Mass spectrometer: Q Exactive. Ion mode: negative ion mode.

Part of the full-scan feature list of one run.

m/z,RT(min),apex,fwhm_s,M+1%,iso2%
73.728,18.50,1.0e5,25,-,-
350.931,18.50,9.6e4,26,-,-
248.974,18.50,8.4e4,6,-,-
399.885,18.52,5.3e5,26,38,-
203.987,18.52,3.2e5,31,-,-
165.974,18.52,3.0e5,20,-,-
76.200,18.52,1.9e5,17,-,-
697.110,18.52,1.7e5,7,66,-
944.365,18.52,1.5e5,6,-,-
918.714,18.52,1.3e5,6,-,-
458.828,18.52,1.3e5,24,-,-
586.820,18.52,9.1e4,9,-,-
225.969,18.52,8.9e4,10,-,-
634.300,18.52,8.4e4,13,-,-
394.853,18.52,8.1e4,15,-,-
560.819,18.54,3.8e5,21,-,-
343.898,18.54,4.1e5,25,-,-
732.431,18.54,3.9e5,7,-,-
548.830,18.54,3.8e5,22,-,-
294.891,18.54,3.6e5,25,-,-
79.865,18.54,3.6e5,20,-,-
294.922,18.54,3.5e5,28,-,-
188.931,18.54,3.3e5,12,-,-
163.016,18.54,3.2e5,25,-,-
229.024,18.54,3.1e5,19,-,-
590.817,18.54,2.7e5,15,-,-
803.074,18.54,2.6e5,16,-,-
966.018,18.54,2.3e5,4,-,-
931.197,18.54,2.0e5,19,-,-
228.948,18.54,2.0e5,12,-,-
295.038,18.54,1.9e5,6,-,-
720.770,18.54,1.8e5,12,-,-
189.008,18.54,1.8e5,25,-,-
440.830,18.54,1.8e5,24,-,-
726.781,18.54,1.8e5,10,-,-
356.905,18.54,1.7e5,7,-,-
684.113,18.54,1.7e5,13,-,-
401.080,18.54,1.7e5,6,-,-
335.059,18.54,1.6e5,13,-,-
449.862,18.54,1.6e5,17,-,-
400.904,18.54,1.3e5,23,-,-
101.013,18.54,1.3e5,25,-,-
284.959,18.54,1.2e5,10,-,-
369.387,18.54,1.1e5,6,-,-
417.904,18.54,1.1e5,9,-,-
93.861,18.54,9.3e4,10,-,-
547.326,18.54,8.6e4,3,-,-
571.823,18.54,7.4e4,6,-,-
694.763,18.54,6.8e4,4,-,-
354.860,18.54,6.7e4,27,-,-
507.335,18.54,6.3e4,4,-,-
360.895,18.54,6.2e4,6,-,-
441.105,18.54,5.6e4,12,-,-
305.920,18.54,4.9e4,9,-,-
363.887,18.56,1.1e5,7,-,-
348.058,18.56,6.8e4,6,-,-
485.855,18.56,4.1e4,6,-,-
696.776,18.57,4.1e5,17,-,-
294.887,18.57,4.1e5,29,-,-
878.216,18.57,3.5e5,19,-,-
315.403,18.57,2.6e5,8,45,-
825.398,18.57,2.1e5,15,-,-
228.917,18.57,2.1e5,3,-,-
661.452,18.57,1.8e5,9,-,-
866.724,18.57,1.8e5,20,-,-
732.764,18.57,1.8e5,7,-,-
100.002,18.57,1.7e5,25,-,-
400.834,18.57,1.6e5,23,-,-
139.001,18.57,1.4e5,10,-,-
100.989,18.57,1.3e5,10,-,-
205.966,18.57,1.3e5,10,-,-
347.865,18.57,1.3e5,17,-,-
334.870,18.57,1.3e5,27,-,-
687.284,18.57,1.2e5,12,-,-
297.915,18.57,9.7e4,19,-,-
271.938,18.57,9.5e4,17,-,-
83.726,18.57,8.3e4,29,-,-
100.959,18.57,8.0e4,6,-,-
337.905,18.57,7.2e4,9,-,-
294.772,18.59,1.2e5,15,-,-
456.896,18.59,7.1e4,26,-,-
390.924,18.59,6.0e4,12,-,-
508.836,18.59,4.2e5,24,-,-
162.967,18.59,4.0e5,13,-,-
309.952,18.59,3.6e5,28,-,-
580.314,18.59,3.5e5,15,-,-
228.842,18.59,2.3e5,19,-,-
706.785,18.59,2.1e5,19,-,-
122.932,18.59,1.7e5,7,-,-
803.408,18.59,1.6e5,9,-,-
191.951,18.59,1.5e5,10,-,-
400.659,18.59,1.4e5,16,-,-
417.862,18.59,1.3e5,4,-,-
527.831,18.59,1.1e5,20,-,-
334.739,18.59,1.0e5,6,-,-
248.895,18.59,1.0e5,7,-,-
94.993,18.59,9.3e4,6,-,-
478.858,18.59,8.5e4,10,-,-
667.788,18.59,5.1e4,7,-,-
375.924,18.61,9.9e4,26,-,-
